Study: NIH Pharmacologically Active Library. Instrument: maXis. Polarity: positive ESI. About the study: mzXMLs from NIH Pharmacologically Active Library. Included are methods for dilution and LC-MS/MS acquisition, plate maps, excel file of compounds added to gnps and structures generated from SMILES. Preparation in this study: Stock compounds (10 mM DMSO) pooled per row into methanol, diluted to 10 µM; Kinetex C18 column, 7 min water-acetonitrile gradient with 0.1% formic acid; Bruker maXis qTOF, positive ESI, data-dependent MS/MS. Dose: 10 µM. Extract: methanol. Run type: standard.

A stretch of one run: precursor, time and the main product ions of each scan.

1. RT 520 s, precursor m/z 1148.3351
m/z	Int.
149.046	289
221.082	238
225.043	184
266.992	195
268.004	206
281.050	378
285.008	183
299.064	332
341.018	308
342.020	211
355.069	999
356.074	445
357.068	303
359.029	269
371.102	691
429.091	467
431.091	197
445.123	230

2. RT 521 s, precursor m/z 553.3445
m/z	Int.
188.068	118
298.229	111
298.329	111
383.193	116
385.163	133
388.279	148
441.215	307
472.287	118
489.813	111
496.841	138
497.210	111
497.278	999
498.285	440
510.374	128
550.626	279
551.353	257
551.427	201
551.613	111

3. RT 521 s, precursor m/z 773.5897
m/z	Int.
108.081	122
129.985	120
186.125	111
187.123	117
219.173	999
220.181	155
223.069	208
236.115	117
285.000	160
299.066	146
356.071	142
371.102	177
395.334	140
418.259	166
420.250	113
424.241	120
608.412	115
773.580	523

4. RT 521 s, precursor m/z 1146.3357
m/z	Int.
223.067	219
225.041	125
267.002	151
281.052	338
283.045	150
285.010	259
299.059	372
341.017	205
355.068	999
356.071	246
357.070	263
359.027	278
361.030	136
371.099	312
372.099	218
373.094	167
429.089	181
430.092	165

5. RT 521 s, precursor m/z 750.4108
m/z	Int.
143.115	104
161.112	189
165.156	98
209.154	120
231.056	98
288.108	98
345.927	116
415.916	104
471.794	100
474.312	122
521.209	102
693.353	134
695.342	181
696.315	126
709.374	999
710.388	313
711.369	267
712.382	146

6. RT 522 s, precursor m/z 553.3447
m/z	Int.
119.957	46
129.988	58
145.069	53
172.843	51
219.181	49
309.125	52
385.154	67
387.244	57
441.215	346
442.225	60
494.272	58
497.280	999
498.286	368
499.293	70
545.950	53
550.622	101
551.361	87
551.635	87

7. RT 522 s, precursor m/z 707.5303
m/z	Int.
107.072	60
122.098	999
123.101	224
175.127	75
176.144	61
352.035	67
362.187	102
418.243	350
474.319	350
475.313	210
530.372	327
531.370	73
586.436	181
587.431	175
666.429	68
692.440	61
705.512	150
705.951	101

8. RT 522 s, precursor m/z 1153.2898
m/z	Int.
147.061	175
221.079	200
266.998	191
281.049	149
283.049	155
285.009	166
300.064	203
302.060	234
341.019	140
343.022	200
355.070	252
356.070	252
357.071	135
361.037	200
372.089	146
373.107	142
1151.288	934
1153.278	999

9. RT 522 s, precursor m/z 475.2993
m/z	Int.
91.059	148
147.121	174
159.113	153
171.107	162
190.058	151
211.147	148
251.047	999
252.052	261
266.143	136
306.814	153
307.110	414
308.110	180
309.115	151
319.115	168
363.174	431
363.240	153
364.192	139
473.354	243

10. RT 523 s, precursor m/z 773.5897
m/z	Int.
122.098	251
219.174	999
220.177	359
223.064	407
244.127	260
246.121	260
282.052	290
285.007	290
299.064	272
303.176	329
349.233	242
355.064	303
356.067	303
359.026	346
361.020	242
509.343	255
608.460	242
773.586	878

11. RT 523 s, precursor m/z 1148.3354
m/z	Int.
223.062	198
225.045	180
266.996	150
281.052	427
282.042	116
285.013	213
299.060	310
300.059	135
341.021	243
342.018	148
355.070	999
356.069	235
357.071	180
359.029	278
371.104	212
415.039	109
429.091	215
430.089	116

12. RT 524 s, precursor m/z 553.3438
m/z	Int.
87.014	196
98.036	207
129.992	219
156.082	177
299.347	162
353.321	189
441.202	298
442.221	275
445.347	298
497.272	999
498.276	520
499.267	207
509.366	162
550.624	366
551.357	754
551.406	283
551.619	189
553.351	324

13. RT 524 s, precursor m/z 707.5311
m/z	Int.
106.071	125
119.962	100
120.055	112
122.097	999
172.111	104
228.143	106
347.190	118
371.169	100
418.251	362
419.257	137
474.310	494
475.303	223
498.582	108
530.372	296
586.430	153
587.432	114
655.999	98
705.477	196

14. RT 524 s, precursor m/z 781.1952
m/z	Int.
199.124	158
204.770	141
223.062	139
225.048	161
225.072	156
226.958	127
268.005	171
282.065	144
286.013	146
299.060	192
355.067	251
357.060	168
359.022	158
452.274	132
625.258	173
735.505	141
778.854	149
781.185	999

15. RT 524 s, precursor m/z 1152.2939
m/z	Int.
225.060	151
227.039	157
266.991	212
282.054	138
285.008	149
299.065	231
300.062	162
324.991	178
341.013	254
355.073	323
356.071	250
357.071	359
360.025	199
371.099	204
373.108	138
430.084	132
432.082	138
1152.277	999

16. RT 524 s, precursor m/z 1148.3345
m/z	Int.
149.045	139
223.063	267
225.043	124
267.001	131
281.053	296
285.008	279
286.010	135
299.063	401
300.062	149
341.016	367
355.070	999
356.072	358
357.071	154
359.027	284
371.104	313
372.102	146
373.105	164
429.090	290

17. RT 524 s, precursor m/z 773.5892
m/z	Int.
207.033	235
219.178	664
220.179	235
223.065	573
266.999	490
268.001	349
281.052	493
285.006	700
299.062	590
305.195	265
355.073	999
356.073	587
357.068	386
359.033	312
429.089	245
548.166	208
608.389	248
773.591	469

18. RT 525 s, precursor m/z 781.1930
m/z	Int.
158.969	67
168.055	77
223.057	125
225.036	76
225.060	76
267.995	73
285.014	68
287.008	114
299.059	70
300.061	72
301.062	87
356.065	68
357.071	86
358.065	152
359.039	103
361.028	143
371.253	66
781.182	999

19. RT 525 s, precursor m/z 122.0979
m/z	Int.
92.059	215
103.863	51
106.066	999
107.075	691
120.084	229
122.101	546

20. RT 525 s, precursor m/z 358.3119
m/z	Int.
69.879	43
106.090	44
118.885	41
174.091	46
189.115	59
201.768	39
202.117	40
203.130	51
230.152	67
232.163	41
233.179	47
245.188	59
313.036	40
328.259	81
332.834	40
342.278	290
343.283	231
358.310	999

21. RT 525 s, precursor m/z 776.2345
m/z	Int.
149.045	280
207.031	220
219.173	493
223.069	443
225.044	275
267.002	668
281.050	431
285.008	253
299.064	478
300.054	360
341.021	398
355.071	999
356.064	398
359.026	526
360.027	315
371.102	210
773.583	285
774.564	370

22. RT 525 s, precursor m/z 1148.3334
m/z	Int.
223.066	194
225.049	168
239.090	169
266.995	277
281.050	359
285.010	369
299.060	442
341.019	551
355.072	999
356.069	347
357.070	281
359.026	293
371.100	620
372.099	182
373.092	187
429.088	561
430.093	305
445.126	284

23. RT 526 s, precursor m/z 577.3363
m/z	Int.
168.934	260
180.940	146
186.952	191
196.954	146
219.113	137
221.225	146
222.939	385
240.957	999
242.957	358
243.962	245
293.143	149
409.142	257
411.154	358
529.497	137
537.343	140
575.388	185
575.429	203
577.330	242

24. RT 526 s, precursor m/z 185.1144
m/z	Int.
106.069	422
114.953	400
115.058	522
116.974	422
126.042	488
128.052	500
130.072	389
140.043	400
143.077	533
154.079	366
155.062	999
156.062	433
168.075	666
169.083	511
170.104	477
171.066	477
171.101	644
172.100	500

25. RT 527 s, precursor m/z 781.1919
m/z	Int.
121.905	138
122.097	175
223.064	214
227.203	160
265.017	144
269.975	135
299.090	152
361.026	138
387.185	138
483.136	135
537.394	189
559.327	141
663.470	152
771.921	138
777.577	189
778.568	208
779.519	349
781.189	999

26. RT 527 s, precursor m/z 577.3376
m/z	Int.
115.049	258
168.937	447
170.942	391
171.074	230
185.138	281
188.953	235
189.074	244
189.175	239
194.951	226
213.075	226
240.963	999
241.055	281
318.121	249
386.262	226
409.150	580
411.137	276
538.369	262
577.332	378

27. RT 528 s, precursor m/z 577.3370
m/z	Int.
95.093	255
122.099	274
136.112	293
152.935	245
168.938	418
186.948	514
196.941	413
222.945	331
224.946	279
240.957	999
242.957	807
409.152	317
410.140	255
531.813	269
539.422	451
561.456	269
575.388	408
577.336	408

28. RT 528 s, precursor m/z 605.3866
m/z	Int.
135.118	240
143.966	198
156.806	198
190.160	297
248.246	203
251.054	207
421.254	236
512.337	203
537.395	999
538.394	429
539.397	198
565.441	207
566.449	288
567.478	363
577.409	259
585.471	236
603.402	693
603.538	212

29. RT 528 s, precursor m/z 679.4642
m/z	Int.
122.101	230
149.052	234
154.987	193
222.179	214
257.142	222
264.270	243
293.150	247
427.396	185
439.219	185
447.100	201
472.331	185
515.364	193
603.396	189
607.388	234
676.456	189
677.427	452
677.620	230
679.463	999

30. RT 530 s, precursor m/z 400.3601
m/z	Int.
127.095	67
131.166	75
136.117	81
159.080	111
193.102	96
217.103	77
225.147	77
245.173	69
266.312	79
327.197	96
329.152	81
345.283	79
380.312	82
384.152	77
384.327	242
385.330	204
386.341	82
400.354	999

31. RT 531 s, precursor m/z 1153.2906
m/z	Int.
147.067	182
267.003	208
268.001	169
281.050	159
287.004	175
299.058	210
300.065	248
343.012	178
355.067	287
356.069	167
357.064	308
358.063	149
373.103	140
375.081	155
429.094	147
447.113	167
1151.289	758
1153.274	999

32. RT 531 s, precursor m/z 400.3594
m/z	Int.
83.023	165
164.990	136
203.173	175
241.148	120
245.176	130
246.184	123
254.155	146
257.222	136
263.985	172
321.188	117
338.244	136
346.252	156
355.292	117
384.326	298
385.334	315
386.324	185
397.424	269
400.356	999

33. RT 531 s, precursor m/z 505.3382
m/z	Int.
49.046	194
94.973	156
95.087	173
173.123	143
185.108	146
201.146	173
220.979	180
225.162	139
280.214	153
329.267	173
333.263	190
422.231	173
447.336	153
467.338	150
503.315	336
503.360	320
503.429	160
505.333	999

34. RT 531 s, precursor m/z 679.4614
m/z	Int.
98.983	122
120.055	142
134.074	134
167.181	154
206.809	134
243.130	131
342.360	125
455.198	179
463.269	148
475.281	120
540.393	128
552.343	142
567.324	208
580.469	125
676.459	142
676.931	131
677.440	603
679.464	999

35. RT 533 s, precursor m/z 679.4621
m/z	Int.
120.061	168
136.108	142
227.191	145
378.265	198
399.122	178
455.201	221
457.181	175
495.276	237
499.249	148
512.093	162
512.269	241
590.950	168
607.411	155
608.410	148
623.381	185
677.423	297
677.469	452
679.457	999

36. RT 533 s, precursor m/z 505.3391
m/z	Int.
107.084	205
134.102	283
147.085	200
183.123	242
228.191	195
254.243	214
276.151	209
282.290	228
289.201	195
301.289	330
312.143	209
333.226	214
436.254	190
461.455	190
502.374	190
502.410	209
503.304	260
505.334	999

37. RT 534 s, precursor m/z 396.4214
m/z	Int.
109.102	113
122.086	76
130.156	75
158.151	71
187.103	100
212.155	81
236.109	73
268.264	76
284.299	181
285.297	71
286.186	75
298.205	71
340.358	179
341.260	73
341.355	111
354.324	71
394.283	91
396.418	999

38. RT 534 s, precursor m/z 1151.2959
m/z	Int.
225.046	264
268.001	242
281.052	482
282.054	340
285.008	260
341.023	289
343.020	242
355.070	999
356.073	435
357.069	344
359.031	399
360.026	218
371.100	380
373.097	420
430.090	349
431.089	297
445.126	349
1151.280	999

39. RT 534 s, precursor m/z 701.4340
m/z	Int.
69.967	88
108.083	84
137.147	84
172.009	100
228.150	116
267.001	90
383.141	156
589.303	199
590.301	258
629.344	86
644.358	269
645.364	999
645.453	115
646.377	424
647.349	116
647.394	156
699.436	113
701.430	301

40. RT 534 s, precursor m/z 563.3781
m/z	Int.
97.107	142
157.081	145
211.144	140
216.060	128
282.276	196
282.304	134
310.313	134
311.306	122
329.184	140
344.340	148
408.288	122
416.115	134
523.390	145
525.571	122
561.325	202
561.396	393
561.511	151
563.374	999

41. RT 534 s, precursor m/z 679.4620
m/z	Int.
120.060	481
121.059	230
122.099	335
131.059	230
136.080	225
204.127	267
291.245	272
316.111	235
496.247	246
511.265	246
511.302	235
521.704	261
537.390	230
548.534	235
589.446	282
623.389	455
677.436	267
679.452	999

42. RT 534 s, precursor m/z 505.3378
m/z	Int.
97.095	143
122.097	163
165.177	137
201.166	175
259.118	128
261.269	122
263.177	131
301.168	128
351.192	140
389.256	128
427.425	143
469.389	140
486.199	160
502.300	122
502.389	125
503.365	140
503.427	146
505.336	999

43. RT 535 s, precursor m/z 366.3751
m/z	Int.
83.919	516
95.089	505
109.102	999
111.082	593
121.096	527
125.130	626
127.120	659
135.109	516
149.139	593
167.140	593
187.036	615
197.122	571
198.115	867
213.124	582
221.104	505
226.214	538
237.990	538
328.160	560

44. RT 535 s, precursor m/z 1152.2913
m/z	Int.
266.997	291
281.052	198
299.056	205
301.049	165
341.017	179
342.019	253
355.070	582
356.074	362
357.068	204
358.070	191
359.031	188
361.024	163
371.101	168
372.107	207
373.100	160
431.092	200
445.106	152
1152.282	999

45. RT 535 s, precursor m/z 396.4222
m/z	Int.
56.990	96
130.161	155
134.097	102
144.133	132
190.127	105
198.121	93
218.201	89
230.134	127
232.168	89
252.184	118
279.193	118
284.293	232
287.177	146
296.164	98
335.122	91
340.355	180
351.651	91
396.422	999

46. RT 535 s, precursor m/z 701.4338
m/z	Int.
122.094	216
139.115	200
167.858	200
197.922	200
205.118	196
233.155	212
364.219	212
439.209	200
539.626	224
589.296	363
589.350	253
590.333	355
644.343	277
645.366	999
646.371	697
676.072	196
699.464	216
701.437	428

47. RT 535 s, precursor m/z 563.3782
m/z	Int.
74.023	148
120.980	135
133.078	120
159.123	122
217.203	138
282.266	174
310.313	133
371.165	112
379.245	117
404.853	120
417.297	109
505.347	112
519.357	187
546.336	109
560.478	164
561.396	346
561.518	109
563.377	999

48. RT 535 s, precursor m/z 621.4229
m/z	Int.
170.937	125
186.953	102
240.960	999
241.963	154
242.958	559
244.950	93
340.352	135
409.145	272
410.153	139
411.145	258
577.334	283
578.334	239
579.332	317
580.328	130
582.331	94
618.412	94
619.413	199
621.415	732

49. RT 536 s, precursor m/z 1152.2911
m/z	Int.
149.044	132
223.060	133
225.043	164
281.054	158
283.052	142
285.007	142
299.069	200
341.016	220
342.025	133
343.024	139
355.067	556
356.073	387
357.067	454
358.069	197
359.028	172
373.095	145
429.091	298
1152.285	999

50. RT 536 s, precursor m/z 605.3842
m/z	Int.
122.096	178
223.067	163
377.020	198
396.744	174
408.425	170
470.304	159
479.359	163
492.274	170
509.408	178
537.398	999
538.396	674
539.375	258
540.388	182
547.248	202
553.363	206
563.421	238
590.529	178
603.411	238

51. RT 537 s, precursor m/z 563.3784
m/z	Int.
133.103	165
158.963	242
189.943	136
278.166	162
282.279	152
283.279	142
312.178	158
413.330	149
427.293	136
445.347	139
469.346	136
521.437	184
538.336	155
556.370	136
561.385	162
561.410	162
561.527	213
563.371	999

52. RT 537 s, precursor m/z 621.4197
m/z	Int.
168.937	144
170.938	249
240.958	999
241.962	154
242.955	738
409.145	287
410.155	396
411.144	433
412.157	160
454.211	225
511.268	146
538.393	152
577.329	493
578.338	235
579.331	279
580.329	162
619.407	178
621.413	849

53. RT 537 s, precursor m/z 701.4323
m/z	Int.
133.897	227
158.937	236
185.119	236
226.952	312
228.151	326
229.151	219
283.157	236
356.076	241
387.875	201
438.790	263
645.368	999
646.370	651
647.367	326
648.345	259
664.324	263
690.943	210
699.476	437
701.429	277

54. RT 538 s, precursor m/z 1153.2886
m/z	Int.
227.047	110
266.998	132
281.054	146
282.054	135
283.045	107
299.062	110
355.072	258
356.074	354
357.066	203
358.061	177
359.068	117
360.030	121
371.098	229
372.100	190
373.102	149
447.117	149
1151.282	804
1153.278	999

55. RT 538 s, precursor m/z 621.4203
m/z	Int.
168.936	223
170.944	124
240.960	923
242.959	488
243.981	121
311.294	132
340.356	128
409.149	425
411.136	243
412.146	121
566.116	126
577.329	284
578.328	232
579.329	143
580.322	167
580.474	130
619.410	308
621.418	999

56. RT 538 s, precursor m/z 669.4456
m/z	Int.
129.990	232
265.961	546
283.278	281
303.230	237
311.310	226
312.290	254
364.288	260
445.331	221
460.289	320
537.402	392
545.318	221
555.403	248
577.371	237
605.422	409
666.463	226
666.579	243
667.784	270
669.437	999

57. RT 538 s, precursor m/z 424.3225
m/z	Int.
135.118	260
148.110	275
149.025	230
165.111	245
190.978	275
198.101	265
203.144	230
222.058	245
309.018	230
311.180	385
319.204	255
350.248	260
351.252	245
353.291	285
357.091	270
368.251	425
415.121	260
424.319	999

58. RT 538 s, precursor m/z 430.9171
m/z	Int.
110.100	396
147.075	455
150.123	455
158.962	860
163.051	455
193.108	435
202.974	435
207.212	455
251.228	406
275.282	406
277.963	435
283.801	455
311.120	396
345.183	485
373.392	425
412.351	475
428.379	841
429.318	999

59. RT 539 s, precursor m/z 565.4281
m/z	Int.
111.117	150
226.951	183
252.877	150
260.170	156
281.295	156
282.282	213
309.322	163
310.307	160
432.385	150
459.315	160
489.337	183
495.507	150
522.386	146
523.401	236
527.462	170
562.389	156
563.378	999
565.427	470

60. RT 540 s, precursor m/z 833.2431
m/z	Int.
147.065	282
149.043	397
167.055	234
173.071	325
221.085	435
239.096	469
266.995	306
281.053	693
283.051	239
299.057	583
300.070	291
341.016	406
344.969	315
355.073	999
356.069	430
359.030	411
415.041	626
429.099	421

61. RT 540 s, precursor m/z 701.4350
m/z	Int.
149.095	119
157.133	139
158.964	137
186.122	111
226.956	244
228.149	399
496.268	159
559.288	119
617.376	165
629.342	119
645.366	999
646.370	363
647.349	182
647.380	129
698.988	119
699.441	127
699.479	180
701.436	833

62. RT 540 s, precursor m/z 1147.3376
m/z	Int.
149.044	215
207.034	154
221.082	134
223.066	227
281.052	330
285.007	176
297.086	170
299.063	366
341.017	333
355.071	999
356.068	344
357.070	148
359.029	349
360.028	207
371.100	463
372.100	192
429.086	319
430.086	187

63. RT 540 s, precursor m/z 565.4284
m/z	Int.
97.105	146
113.062	172
122.096	150
158.960	305
215.145	150
217.194	140
226.953	200
295.072	150
311.320	137
312.329	134
429.282	134
469.358	130
489.420	146
517.480	150
524.403	159
552.138	178
563.373	999
565.431	251

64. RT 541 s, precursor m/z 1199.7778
m/z	Int.
95.869	114
311.924	84
362.929	84
471.893	79
537.393	291
538.390	114
539.393	138
651.841	89
675.316	81
685.417	77
732.426	77
921.591	114
922.570	88
923.595	89
1197.735	137
1197.762	175
1198.001	91
1199.767	999

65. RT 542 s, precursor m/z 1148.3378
m/z	Int.
147.067	145
149.045	119
223.061	120
266.998	116
281.050	215
285.007	290
299.063	263
300.061	167
341.017	244
355.070	999
356.072	454
357.067	190
359.028	253
360.029	158
371.100	408
373.097	136
429.089	358
430.091	161

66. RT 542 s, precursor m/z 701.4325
m/z	Int.
108.086	107
158.968	164
208.033	109
215.178	109
226.952	403
228.149	202
229.151	126
294.207	115
334.103	115
370.199	145
427.869	111
441.203	145
496.242	113
645.361	999
646.368	418
698.480	170
699.479	143
701.429	605

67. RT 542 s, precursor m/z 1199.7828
m/z	Int.
219.176	160
220.174	67
226.949	75
411.903	55
533.480	55
537.398	124
553.389	61
564.223	53
675.338	65
685.426	76
729.254	58
921.601	74
922.566	70
1196.766	55
1197.635	59
1197.738	151
1197.770	107
1199.771	999

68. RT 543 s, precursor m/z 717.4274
m/z	Int.
151.125	115
228.141	169
253.060	100
275.110	106
283.047	132
316.189	111
370.878	106
489.351	121
497.278	999
498.289	362
499.295	124
664.386	106
671.464	106
674.334	102
714.473	212
714.539	113
715.460	156
717.429	323

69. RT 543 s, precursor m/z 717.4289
m/z	Int.
226.955	204
229.159	99
385.158	132
441.219	174
442.220	206
444.287	105
496.416	107
497.280	999
497.347	111
498.279	399
499.291	179
515.251	97
538.318	99
713.411	99
714.234	105
714.480	109
715.448	101
717.427	166

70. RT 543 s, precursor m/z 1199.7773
m/z	Int.
144.083	106
158.966	108
163.114	88
219.175	233
226.950	90
259.176	115
380.879	86
456.841	94
503.452	88
553.392	104
564.244	174
711.279	96
819.987	88
921.603	168
927.629	92
1196.791	92
1197.750	231
1199.779	999

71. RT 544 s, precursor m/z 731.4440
m/z	Int.
216.924	282
228.146	244
263.087	258
279.080	306
317.145	239
413.138	306
443.061	239
469.213	387
561.702	244
588.312	268
619.310	999
621.319	469
673.467	291
674.365	301
675.384	397
676.391	277
728.479	282
728.492	440

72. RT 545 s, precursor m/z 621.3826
m/z	Int.
94.065	117
95.052	132
143.039	119
160.081	125
179.097	150
275.933	119
313.180	999
315.188	147
340.364	175
528.362	135
553.381	254
554.392	163
577.336	236
577.424	145
579.472	178
595.453	125
619.082	125
619.487	140

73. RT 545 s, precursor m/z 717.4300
m/z	Int.
151.113	74
187.125	65
193.174	68
203.170	59
226.954	73
243.148	66
243.940	61
251.155	63
262.148	60
377.836	61
393.208	68
411.173	61
441.217	204
497.277	999
498.285	353
553.387	80
715.633	64
717.428	98

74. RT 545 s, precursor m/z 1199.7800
m/z	Int.
104.998	133
144.935	128
149.056	143
165.070	159
219.169	117
226.946	190
259.162	123
265.948	117
537.389	219
538.387	138
564.223	154
686.409	125
686.453	133
923.583	117
933.803	136
1196.757	120
1197.743	256
1199.771	999
